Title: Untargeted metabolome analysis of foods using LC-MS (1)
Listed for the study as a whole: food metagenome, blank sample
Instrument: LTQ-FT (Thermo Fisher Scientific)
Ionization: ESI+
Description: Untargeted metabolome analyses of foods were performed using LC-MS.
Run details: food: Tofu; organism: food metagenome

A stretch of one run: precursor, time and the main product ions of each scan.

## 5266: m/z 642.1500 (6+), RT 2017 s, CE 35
501.781 527, 549.630 160, 618.278 196, 620.196 364, 622.746 333, 628.893 199, 629.875 322, 630.666 317, 631.748 266, 632.782 214, 633.539 169, 666.259 226, 668.039 167, 695.373 375, 696.191 385, 713.082 259, 713.852 230, 722.234 142, 724.367 145, 732.897 170, 734.013 304, 736.242 1000, 737.082 181, 739.348 722, 740.438 200, 742.910 345, 744.287 497, 773.036 170, 776.851 150, 782.130 579, 819.959 163, 849.356 175, 855.720 244, 1948.632 291, 1968.429 194, 1985.746 617.

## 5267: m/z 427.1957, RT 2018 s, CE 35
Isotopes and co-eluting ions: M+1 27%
181.895 61, 246.944 209, 248.252 52, 265.142 1000, 311.250 56, 353.110 45, 362.815 81, 381.099 706, 391.190 166, 404.103 46, 409.237 672, 411.999 145, 420.886 40.

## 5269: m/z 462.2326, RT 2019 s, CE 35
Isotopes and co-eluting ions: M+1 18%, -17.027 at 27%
265.078 489, 333.135 51, 415.041 41, 426.775 1000, 444.170 295, 444.904 551, 451.401 132, 453.273 40.

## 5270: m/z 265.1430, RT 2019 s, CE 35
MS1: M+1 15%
175.116 48, 203.085 92, 217.077 64, 229.115 87, 235.077 46, 246.950 1000.

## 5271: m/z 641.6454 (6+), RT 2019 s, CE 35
501.824 314, 549.571 295, 613.778 215, 615.026 154, 618.659 222, 620.151 457, 622.931 286, 629.063 276, 630.216 510, 631.608 329, 665.893 187, 682.703 161, 695.420 259, 696.172 401, 713.803 206, 717.444 222, 721.541 280, 724.657 170, 732.968 283, 734.148 508, 735.162 185, 736.328 1000, 739.212 775, 739.912 212, 742.593 216, 744.470 285, 747.681 230, 776.050 148, 782.142 799, 782.936 160, 798.742 155, 819.922 183, 855.764 237, 1981.546 173, 1987.541 269, 1998.001 199.

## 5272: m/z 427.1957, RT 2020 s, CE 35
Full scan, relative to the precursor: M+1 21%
247.109 142, 248.084 44, 265.158 1000, 381.111 208, 409.235 174.

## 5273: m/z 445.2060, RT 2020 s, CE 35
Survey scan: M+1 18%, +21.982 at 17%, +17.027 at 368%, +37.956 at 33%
135.858 86, 171.198 96, 226.274 148, 229.035 90, 234.935 72, 243.071 100, 249.929 76, 262.315 214, 265.077 281, 283.852 190, 299.119 215, 300.333 86, 303.013 57, 311.994 130, 329.282 1000, 330.239 277, 332.140 86, 340.973 73, 353.180 68, 378.788 716, 379.987 444, 383.346 202, 385.020 199, 387.239 167, 389.454 81, 400.918 377, 409.313 141, 417.131 134, 424.785 214, 426.108 334, 427.313 870, 428.914 243, 430.395 363, 431.432 609, 435.274 177, 436.285 264.

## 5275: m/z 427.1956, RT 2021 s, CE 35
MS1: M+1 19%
246.908 173, 265.160 1000, 363.036 54, 381.104 190, 409.159 308.

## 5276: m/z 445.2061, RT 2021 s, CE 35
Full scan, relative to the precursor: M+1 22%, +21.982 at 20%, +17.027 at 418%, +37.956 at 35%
205.175 78, 206.968 282, 273.709 576, 277.258 109, 282.221 1000, 284.139 322, 288.269 195, 294.326 195, 312.350 78, 371.811 119, 383.222 175, 385.176 127, 399.387 158, 401.068 456, 402.469 272, 409.280 127, 421.892 418, 426.756 672, 432.186 450, 436.331 642.

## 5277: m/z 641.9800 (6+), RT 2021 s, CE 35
501.800 224, 549.325 127, 562.040 132, 607.689 127, 618.404 183, 620.124 203, 623.194 135, 629.099 144, 630.170 360, 631.244 160, 633.161 122, 666.171 153, 695.466 294, 713.857 291, 721.571 178, 732.840 199, 733.895 418, 734.719 239, 736.048 556, 736.950 225, 739.182 460, 740.645 167, 742.799 152, 744.106 271, 747.524 181, 772.818 125, 781.915 233, 782.537 261, 849.716 142, 856.263 129, 1879.246 233, 1968.175 1000, 1986.152 669, 1994.745 218, 1997.136 153, 1999.235 811.

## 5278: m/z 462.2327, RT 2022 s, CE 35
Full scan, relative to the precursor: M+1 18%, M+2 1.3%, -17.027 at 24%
188.188 48, 199.203 90, 205.204 65, 265.162 113, 266.089 290, 278.301 115, 313.239 50, 315.999 52, 329.345 103, 330.281 96, 332.268 109, 333.117 70, 333.996 45, 345.801 85, 396.169 60, 401.485 332, 403.457 143, 404.321 94, 413.073 131, 415.483 65, 419.204 341, 422.198 372, 427.225 393, 427.911 166, 429.082 195, 431.090 50, 433.522 81, 439.379 276, 440.889 150, 444.794 151, 445.667 1000, 451.704 98, 453.921 110.

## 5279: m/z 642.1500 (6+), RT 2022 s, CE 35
501.702 213, 549.719 272, 565.190 231, 615.387 189, 620.136 214, 623.162 386, 628.966 335, 629.902 302, 630.576 352, 631.477 366, 668.682 209, 682.879 194, 695.515 569, 696.585 220, 713.692 304, 717.444 211, 721.646 379, 726.603 237, 732.927 443, 734.062 618, 736.207 689, 739.474 483, 740.681 217, 742.404 200, 744.121 421, 747.565 203, 782.217 594, 783.055 212, 819.687 202, 820.752 250, 855.820 360, 1904.228 277, 1940.971 877, 1981.051 260, 1982.349 1000, 1992.202 309.

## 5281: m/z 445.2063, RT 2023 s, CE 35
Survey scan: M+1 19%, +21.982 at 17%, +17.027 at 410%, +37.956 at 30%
183.100 78, 205.172 94, 246.850 125, 283.136 251, 301.056 305, 316.017 149, 329.192 276, 381.188 86, 397.192 260, 398.177 126, 399.048 532, 400.114 202, 408.034 94, 426.816 788, 427.805 389, 430.368 338, 437.380 142, 438.326 1000.

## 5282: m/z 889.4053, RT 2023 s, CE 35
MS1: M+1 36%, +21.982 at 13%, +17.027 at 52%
355.057 224, 391.126 74, 416.826 241, 491.503 104, 498.028 155, 499.255 1000, 647.228 135, 767.712 163, 865.963 863, 867.626 808, 868.484 544, 871.027 138.

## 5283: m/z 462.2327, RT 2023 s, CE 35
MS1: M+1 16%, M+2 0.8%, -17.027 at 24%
258.900 41, 265.161 103, 266.212 269, 309.706 46, 316.090 40, 342.346 53, 353.386 66, 357.249 80, 387.653 93, 396.332 87, 401.237 259, 402.439 188, 403.126 402, 414.503 65, 415.852 185, 419.201 117, 425.808 116, 427.292 306, 428.144 258, 435.313 46, 445.306 1000, 446.225 191, 447.718 120, 454.230 118.

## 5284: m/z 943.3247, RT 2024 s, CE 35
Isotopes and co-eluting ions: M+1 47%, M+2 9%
275.231 45, 379.123 249, 499.201 1000.

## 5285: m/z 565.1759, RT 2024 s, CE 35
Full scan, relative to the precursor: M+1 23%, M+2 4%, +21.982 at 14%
205.226 44, 214.989 41, 307.081 405, 322.320 81, 345.133 56, 360.769 77, 382.414 56, 383.411 52, 420.993 153, 433.076 1000, 435.326 92, 436.122 69, 460.309 45, 468.720 58, 487.012 145, 494.387 109, 533.093 156, 535.226 205, 543.694 358, 544.342 69, 546.008 114, 546.929 277, 550.166 76, 553.305 144, 557.430 46.

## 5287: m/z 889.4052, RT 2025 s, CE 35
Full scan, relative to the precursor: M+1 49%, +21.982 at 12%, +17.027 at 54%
325.153 88, 377.701 165, 391.179 339, 499.224 494, 514.969 253, 569.092 136, 625.729 195, 709.056 126, 745.093 117, 759.232 1000, 759.958 243, 816.365 194, 831.663 391, 834.948 750, 857.248 438, 859.589 708, 870.895 759.

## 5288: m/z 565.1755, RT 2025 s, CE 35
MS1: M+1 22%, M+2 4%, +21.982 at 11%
247.076 49, 258.760 44, 278.781 150, 289.061 202, 307.091 721, 333.163 85, 352.836 77, 358.903 76, 385.372 52, 410.790 104, 415.925 58, 418.226 140, 433.091 1000, 434.332 73, 435.463 180, 438.694 52, 449.187 188, 459.365 164, 465.481 60, 472.562 90, 475.522 98, 484.445 109, 506.044 120, 507.254 276, 517.230 89, 519.183 180, 520.874 73, 529.008 98, 530.480 124, 534.814 184, 538.815 94, 547.558 50, 553.214 593, 555.756 118.

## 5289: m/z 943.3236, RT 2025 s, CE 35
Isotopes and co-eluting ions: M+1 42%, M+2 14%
318.985 54, 379.186 227, 499.185 1000, 836.936 63.

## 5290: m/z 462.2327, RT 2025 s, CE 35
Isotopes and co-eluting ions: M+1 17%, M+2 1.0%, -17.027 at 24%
169.125 88, 175.055 58, 183.046 56, 205.081 231, 241.974 73, 264.989 557, 266.102 189, 278.119 263, 315.987 53, 333.191 67, 342.111 223, 342.737 158, 364.268 145, 381.175 59, 384.194 48, 389.970 67, 394.919 53, 401.444 144, 402.305 45, 403.245 74, 405.324 50, 411.919 64, 419.430 117, 427.875 1000, 445.030 210, 445.839 476, 446.738 214, 451.504 298, 454.193 270.

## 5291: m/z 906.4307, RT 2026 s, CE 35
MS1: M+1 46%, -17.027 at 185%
288.224 316, 364.120 147, 499.112 109, 510.403 265, 535.408 128, 560.538 77, 598.271 135, 627.963 102, 638.497 156, 741.443 160, 743.805 378, 744.720 89, 745.399 192, 775.427 201, 777.820 559, 834.597 310, 839.539 288, 840.346 671, 856.731 275, 857.567 308, 861.577 424, 880.313 1000, 886.870 654, 890.925 711, 899.040 70.

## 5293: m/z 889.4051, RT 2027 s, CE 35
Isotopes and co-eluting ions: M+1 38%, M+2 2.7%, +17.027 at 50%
322.206 92, 445.195 535, 463.078 194, 479.034 141, 498.753 272, 499.383 230, 504.594 43, 553.523 49, 570.908 221, 589.673 110, 612.624 201, 665.526 136, 684.158 109, 692.557 219, 703.508 283, 736.031 212, 760.583 136, 769.274 54, 780.506 136, 782.362 146, 836.184 71, 850.853 109, 852.179 257, 852.888 186, 855.134 789, 857.586 419, 867.549 461, 870.673 1000, 871.735 195, 877.142 901.

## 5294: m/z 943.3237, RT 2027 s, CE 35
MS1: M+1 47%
319.157 61, 379.042 287, 498.093 43, 499.169 1000, 756.534 46.

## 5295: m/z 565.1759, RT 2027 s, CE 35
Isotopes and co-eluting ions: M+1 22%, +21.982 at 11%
233.914 56, 270.279 50, 289.035 124, 306.984 247, 362.361 40, 367.880 44, 372.287 57, 402.469 50, 433.021 1000, 435.193 119, 436.123 62, 438.894 120, 461.747 65, 470.471 44, 503.213 63, 505.844 63, 508.765 69, 511.585 51, 515.316 47, 517.168 68, 519.453 70, 529.182 77, 536.531 55, 540.604 104, 542.028 273, 546.700 108, 547.358 55, 552.744 181, 553.440 81, 555.606 251, 560.154 65.

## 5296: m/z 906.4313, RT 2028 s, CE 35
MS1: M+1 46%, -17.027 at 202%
379.066 66, 408.208 61, 444.137 126, 482.886 197, 557.462 211, 563.887 127, 576.814 418, 645.131 113, 726.431 178, 757.968 198, 777.206 94, 790.609 141, 803.486 141, 839.221 207, 881.194 285, 888.100 1000, 891.689 57, 892.298 329, 896.974 218, 898.123 333.

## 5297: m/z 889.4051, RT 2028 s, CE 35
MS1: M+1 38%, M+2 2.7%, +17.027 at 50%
357.401 332, 500.340 873, 761.246 466, 771.773 183, 825.511 962, 872.392 1000, 878.291 155.

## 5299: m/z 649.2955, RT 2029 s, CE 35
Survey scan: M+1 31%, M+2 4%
188.043 212, 205.093 1000, 553.443 49, 597.118 50, 635.335 41, 640.507 73.

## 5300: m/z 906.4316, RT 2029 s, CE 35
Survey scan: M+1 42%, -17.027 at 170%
325.296 271, 442.723 170, 462.334 242, 464.402 69, 477.260 175, 479.114 207, 510.207 102, 557.522 266, 574.513 331, 636.695 148, 640.800 204, 658.767 74, 683.653 106, 698.845 339, 759.238 202, 786.722 193, 827.387 785, 833.849 166, 841.328 424, 878.260 689, 880.012 1000, 883.693 501, 892.534 301, 893.986 149.

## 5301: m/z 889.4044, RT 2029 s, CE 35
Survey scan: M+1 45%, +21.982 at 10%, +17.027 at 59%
377.320 184, 378.951 56, 382.134 76, 445.224 113, 466.193 56, 470.267 89, 499.169 92, 500.256 73, 576.570 180, 632.553 100, 670.325 140, 719.595 240, 746.230 190, 757.185 52, 764.156 98, 768.044 52, 775.552 64, 805.457 76, 815.041 116, 846.404 152, 848.805 296, 862.297 404, 864.598 140, 871.149 542, 872.150 208, 872.759 102, 877.645 1000.
